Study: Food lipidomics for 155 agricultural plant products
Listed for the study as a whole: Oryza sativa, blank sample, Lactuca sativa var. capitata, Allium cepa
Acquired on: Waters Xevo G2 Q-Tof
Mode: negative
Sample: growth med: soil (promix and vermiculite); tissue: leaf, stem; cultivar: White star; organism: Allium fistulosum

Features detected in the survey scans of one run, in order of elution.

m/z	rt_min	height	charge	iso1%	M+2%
100.9332	0.74	5.4e2	-	-	-
815.3916	0.74	2.2e2	-	-	-
751.3906	0.75	3.6e2	-	-	-
259.8139	0.75	2.6e2	-	-	-
197.8101	0.75	4.1e2	-	-	-
341.0477	0.75	2.8e2	-	-	-
789.3800	0.75	1.9e2	-	-	-
178.9800	0.76	5.0e2	-	-	-
223.8417	0.76	2.6e2	-	-	-
815.3946	0.76	1.9e2	-	-	-
294.1813	0.77	3.3e2	-	-	-
206.9733	0.77	3.1e2	-	-	-
322.7177	0.77	3.0e2	-	-	-
146.9381	0.77	4.7e2	-	-	-
182.8407	0.77	2.5e2	-	-	-
199.8060	0.77	2.5e2	-	-	-
210.9517	0.78	6.5e2	-	-	-
256.9574	0.78	2.4e2	-	-	-
134.0341	0.78	2.4e2	-	-	-
187.9448	0.79	2.2e2	-	-	-
257.8218	0.79	3.8e2	-	-	-
303.9363	0.79	2.4e2	-	-	-
798.3952	0.80	7.6e2	-	-	-
136.0531	0.80	1.9e2	-	-	-
261.8877	0.81	3.3e2	-	-	-
195.8135	0.81	2.8e2	-	-	-
320.7183	0.81	2.3e2	-	-	-
303.9432	0.81	2.2e2	-	-	-
197.8069	0.82	6.7e2	-	-	-
263.8897	0.82	5.1e2	-	-	-
252.9967	0.82	4.6e2	-	-	-
144.8802	0.82	2.1e2	-	-	-
199.8028	0.82	2.0e2	-	-	-
322.7137	0.82	2.3e2	-	-	-
134.8629	0.83	4.2e2	-	-	-
256.9531	0.83	3.7e2	-	-	-
125.8755	0.83	2.7e2	-	-	-
134.8698	0.83	2.0e2	-	-	-
261.8938	0.83	3.7e2	-	-	-
136.8606	0.83	2.9e2	-	-	-
